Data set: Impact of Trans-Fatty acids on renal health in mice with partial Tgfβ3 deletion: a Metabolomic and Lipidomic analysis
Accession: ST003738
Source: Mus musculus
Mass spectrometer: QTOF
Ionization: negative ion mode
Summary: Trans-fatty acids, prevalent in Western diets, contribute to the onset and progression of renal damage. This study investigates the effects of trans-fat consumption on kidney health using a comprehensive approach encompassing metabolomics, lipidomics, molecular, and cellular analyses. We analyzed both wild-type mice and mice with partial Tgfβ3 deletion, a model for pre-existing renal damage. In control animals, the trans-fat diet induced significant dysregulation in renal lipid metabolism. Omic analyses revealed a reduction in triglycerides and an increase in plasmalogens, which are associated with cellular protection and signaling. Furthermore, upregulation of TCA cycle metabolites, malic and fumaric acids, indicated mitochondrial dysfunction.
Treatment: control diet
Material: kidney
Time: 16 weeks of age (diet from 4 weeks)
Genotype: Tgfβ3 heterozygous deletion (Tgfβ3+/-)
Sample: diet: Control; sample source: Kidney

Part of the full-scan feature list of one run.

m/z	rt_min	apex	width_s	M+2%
283.265	2.41	2.0e3	9	-
792.431	2.41	1.6e3	37	-
239.904	2.41	1.4e3	23	-
256.237	2.41	1.4e3	8	-
850.478	2.41	1.3e3	65	-
810.443	2.41	1.3e3	27	-
944.515	2.43	1.6e3	64	-
403.049	2.43	1.4e3	125	-
748.405	2.45	1.7e3	35	-
806.444	2.45	1.4e3	63	-
469.284	2.46	4.2e3	8	-
566.317	2.46	4.0e3	7	-
678.363	2.46	1.6e3	16	-
459.275	2.46	1.6e3	8	-
521.994	2.46	1.3e3	138	-
606.341	2.48	3.1e3	10	-
640.381	2.48	2.8e3	23	-
610.339	2.48	1.7e3	7	-
796.454	2.48	1.5e3	18	-
890.502	2.48	1.2e3	52	-
726.418	2.50	3.5e3	21	-
794.445	2.50	2.2e3	16	-
513.311	2.50	2.1e3	8	-
704.380	2.50	1.9e3	30	-
407.188	2.50	1.8e3	10	-
557.336	2.50	1.4e3	6	-
715.400	2.50	1.2e3	8	-
763.424	2.50	1.2e3	22	-
472.177	2.51	4.5e3	7	-
590.345	2.51	4.3e3	9	-
388.253	2.51	3.6e3	8	-
443.224	2.51	2.4e3	15	-
946.530	2.51	2.0e3	72	-
282.011	2.51	1.3e3	129	-
462.149	2.51	1.3e3	4	-
226.998	2.53	3.1e3	146	-
736.408	2.53	2.7e3	34	-
727.370	2.53	1.2e3	8	-
739.420	2.53	1.2e3	30	-
734.144	2.55	2.8e3	17	-
536.299	2.55	2.7e3	8	-
688.383	2.55	1.7e3	77	-
808.458	2.55	1.6e3	39	-
180.919	2.55	1.3e3	73	-
271.228	2.56	1.9e3	7	-
718.393	2.56	1.6e3	44	-
724.401	2.56	1.3e3	42	-
788.435	2.56	1.3e3	47	-
858.476	2.56	1.2e3	51	-
596.355	2.58	4.7e3	12	-
642.363	2.58	3.2e3	11	-
762.419	2.58	2.1e3	36	-
948.544	2.58	2.1e3	43	-
964.540	2.58	1.2e3	47	-
520.266	2.60	5.4e3	8	-
552.203	2.60	4.5e3	9	-
417.214	2.60	2.8e3	19	-
550.254	2.60	2.4e3	8	-
551.197	2.60	2.0e3	8	-
776.435	2.60	1.7e3	55	-
578.345	2.60	1.3e3	13	-
774.419	2.60	1.2e3	48	-
744.407	2.60	1.1e3	89	-
550.315	2.61	3.7e3	9	-
597.201	2.61	3.1e3	8	-
524.336	2.61	2.6e3	12	-
542.249	2.61	2.4e3	8	-
692.378	2.61	1.9e3	13	-
196.038	2.61	1.7e3	6	-
583.225	2.61	1.7e3	6	-
690.345	2.61	1.6e3	5	-
947.610	2.63	3.5e3	8	-
568.252	2.63	2.1e3	9	-
947.532	2.63	1.5e3	60	-
714.414	2.65	2.8e3	22	-
530.304	2.65	2.5e3	10	-
610.367	2.65	1.9e3	18	-
681.258	2.65	1.7e3	12	47
409.236	2.66	3.8e3	15	-
671.275	2.66	3.4e3	11	-
708.243	2.66	2.2e3	12	-
770.444	2.66	2.0e3	18	-
670.289	2.66	1.9e3	12	-
152.995	2.66	1.7e3	46	-
648.353	2.66	1.7e3	35	-
709.406	2.66	1.5e3	10	-
433.966	2.66	1.5e3	104	-
660.287	2.66	1.4e3	17	-
688.261	2.66	1.4e3	14	-
235.925	2.66	1.2e3	22	-
606.325	2.68	4.1e3	11	-
459.004	2.68	2.9e3	125	-
753.241	2.68	1.6e3	12	-
580.233	2.68	1.5e3	12	-
557.317	2.68	1.2e3	11	-
644.358	2.68	1.1e3	32	-
706.393	2.70	3.0e3	35	-
732.406	2.70	1.6e3	48	-
625.232	2.70	1.4e3	14	-
355.987	2.70	1.3e3	140	-
340.985	2.70	1.1e3	124	-
738.418	2.71	2.6e3	39	-
367.231	2.71	1.9e3	29	-
634.334	2.71	1.4e3	10	-
674.402	2.73	2.1e3	4	-
430.006	2.73	1.8e3	125	-
154.975	2.75	2.9e3	178	-
754.446	2.75	2.8e3	39	-
628.379	2.75	1.5e3	15	-
728.425	2.75	1.4e3	13	-
256.934	2.75	1.1e3	12	-
295.993	2.76	1.5e3	75	-
503.067	2.76	1.5e3	137	-
608.039	2.76	1.4e3	136	-
636.385	2.78	1.6e3	12	-
591.349	2.78	1.3e3	19	-
674.397	2.80	1.6e3	20	-
734.423	2.81	4.1e3	25	42
636.352	2.81	2.4e3	10	-
764.431	2.81	1.9e3	63	-
667.369	2.83	4.0e3	7	-
646.370	2.83	1.6e3	37	-
512.336	2.83	1.2e3	21	-
546.192	2.85	4.3e3	8	-
578.312	2.85	4.2e3	12	-
753.437	2.85	2.4e3	24	-
517.239	2.85	2.0e3	7	-
447.274	2.85	2.0e3	6	-
766.443	2.85	1.9e3	31	-
610.332	2.85	1.7e3	16	-
562.315	2.86	3.4e3	9	-
606.338	2.86	2.4e3	11	-
536.164	2.86	1.4e3	13	-
872.497	2.86	1.4e3	89	-
491.240	2.86	1.2e3	4	-
391.226	2.88	5.6e3	11	-
443.240	2.88	5.3e3	8	-
312.254	2.88	2.4e3	8	-
842.475	2.88	1.4e3	13	-
181.927	2.88	1.3e3	129	-
636.315	2.88	1.2e3	6	-
672.403	2.90	2.1e3	12	-
566.182	2.90	1.8e3	19	-
496.197	2.90	1.7e3	7	-
399.276	2.90	1.4e3	6	-
478.134	2.90	1.3e3	5	-
634.371	2.91	5.7e3	21	-
522.193	2.91	5.2e3	7	-
680.382	2.91	4.7e3	15	-
493.240	2.91	2.5e3	8	-
431.317	2.91	1.9e3	7	-
512.164	2.91	1.6e3	12	-
762.432	2.91	1.5e3	9	-
467.239	2.91	1.5e3	14	-
240.061	2.91	1.1e3	66	-
932.549	2.93	2.9e3	105	-
576.266	2.93	2.6e3	8	-
580.325	2.93	1.5e3	21	-
477.323	2.93	1.5e3	6	-
578.219	2.95	4.3e3	8	22
578.343	2.95	3.5e3	15	-
568.264	2.95	2.1e3	10	-
297.243	2.95	1.8e3	10	-
594.267	2.95	1.7e3	8	-
654.382	2.95	1.6e3	7	-
623.217	2.96	2.6e3	9	-
724.434	2.96	2.3e3	13	-
635.374	2.96	2.1e3	22	-
108.989	2.96	2.1e3	259	-
577.213	2.96	1.9e3	8	-
269.212	2.96	1.9e3	9	-
759.397	2.96	1.4e3	11	-
929.518	2.96	1.3e3	71	-
406.264	2.96	1.2e3	8	-
676.384	2.98	5.3e3	22	-
271.228	2.98	4.7e3	10	-
522.284	2.98	4.7e3	20	-
930.533	2.98	3.3e3	75	-
363.178	3.00	3.2e3	8	-
389.178	3.00	1.7e3	5	-
373.133	3.00	1.1e3	8	-
634.335	3.01	2.1e3	6	-
599.321	3.01	1.3e3	9	-
639.395	3.03	3.7e3	8	-
753.386	3.03	3.1e3	10	-
778.447	3.03	2.5e3	62	-
640.389	3.03	2.1e3	9	-
520.305	3.03	1.8e3	10	-
746.422	3.03	1.8e3	74	-
874.510	3.05	1.7e3	89	-
738.314	3.05	1.3e3	8	-
866.491	3.05	1.3e3	111	-
710.420	3.06	2.3e3	12	-
771.395	3.06	2.0e3	20	-
748.435	3.06	2.0e3	67	-
672.391	3.06	1.7e3	17	-
750.440	3.06	1.5e3	12	-
876.518	3.06	1.2e3	81	-
592.359	3.08	4.2e3	13	-
928.518	3.08	1.9e3	85	-
